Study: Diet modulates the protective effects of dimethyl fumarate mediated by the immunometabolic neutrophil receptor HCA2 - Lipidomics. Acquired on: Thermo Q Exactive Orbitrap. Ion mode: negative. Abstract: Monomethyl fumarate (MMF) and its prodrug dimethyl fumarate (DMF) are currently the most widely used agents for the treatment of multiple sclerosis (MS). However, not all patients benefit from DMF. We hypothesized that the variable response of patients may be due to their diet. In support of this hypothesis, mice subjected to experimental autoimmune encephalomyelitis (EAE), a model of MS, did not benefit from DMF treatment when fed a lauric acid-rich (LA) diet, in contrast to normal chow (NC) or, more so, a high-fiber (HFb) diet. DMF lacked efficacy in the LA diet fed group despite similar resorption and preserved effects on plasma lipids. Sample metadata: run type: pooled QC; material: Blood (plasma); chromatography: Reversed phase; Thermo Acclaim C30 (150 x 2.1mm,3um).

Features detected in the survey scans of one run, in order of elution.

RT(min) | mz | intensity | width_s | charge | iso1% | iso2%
9.42 | 761.5834 | 2.6e5 | 12 | - | - | -
9.52 | 1717.1563 | 3.8e5 | 27 | 1 | 94 | -
9.52 | 1617.1883 | 3.3e5 | 13 | - | - | -
9.52 | 841.6300 | 3.2e5 | 13 | - | - | -
9.52 | 2401.7662 | 3.2e5 | 13 | 1 | 103 | -
9.52 | 1785.1440 | 1.9e5 | 29 | - | - | -
9.52 | 1810.1435 | 1.8e5 | 20 | - | - | -
9.52 | 932.5737 | 1.3e5 | 17 | - | - | -
9.58 | 2445.7239 | 3.8e5 | 13 | - | - | -
9.58 | 2425.7569 | 3.6e5 | 13 | - | - | -
9.58 | 2333.7740 | 3.4e5 | 13 | 1 | 129 | 110
9.58 | 738.5319 | 3.1e5 | 13 | - | - | -
9.58 | 1643.1056 | 3.0e5 | 17 | 1 | 109 | -
9.58 | 2595.7046 | 2.4e5 | 17 | - | - | -
9.58 | 1660.1519 | 2.4e5 | 14 | 1 | 117 | 100
9.58 | 2457.7336 | 2.3e5 | 13 | - | - | -
9.58 | 2469.7396 | 2.0e5 | 13 | - | - | -
9.58 | 2492.7074 | 1.7e5 | 13 | 1 | 121 | -
9.58 | 2537.7128 | 1.5e5 | 17 | - | - | -
9.58 | 2593.6919 | 1.2e5 | 17 | - | - | -
9.63 | 2515.7121 | 3.5e5 | 14 | 1 | 65 | -
9.63 | 2489.7070 | 3.5e5 | 14 | 1 | 96 | -
9.63 | 985.4761 | 3.1e5 | 11 | - | - | -
9.63 | 1705.1409 | 3.1e5 | 20 | - | - | -
9.63 | 2581.6819 | 3.1e5 | 14 | - | - | -
9.63 | 2556.6810 | 2.9e5 | 17 | - | - | -
9.63 | 2616.6723 | 2.3e5 | 14 | 1 | 99 | -
9.63 | 2396.7073 | 2.1e5 | 39 | - | - | -
9.63 | 911.5696 | 2.1e5 | 17 | - | - | -
9.63 | 2584.7000 | 1.8e5 | 14 | - | - | -
9.63 | 2500.7059 | 1.8e5 | 13 | - | - | -
9.63 | 2471.7508 | 1.7e5 | 13 | - | - | -
9.63 | 2682.6467 | 1.6e5 | 17 | 1 | 112 | -
9.63 | 2550.6954 | 1.5e5 | 14 | - | - | -
9.63 | 2626.6661 | 1.5e5 | 14 | - | - | -
9.63 | 2476.7022 | 1.4e5 | 16 | - | - | -
9.63 | 2663.6883 | 1.3e5 | 17 | - | - | -
9.63 | 2571.6986 | 1.1e5 | 17 | - | - | -
9.63 | 2503.7155 | 1.0e5 | 17 | - | - | -
9.69 | 1862.0745 | 3.4e5 | 14 | 1 | 90 | 64
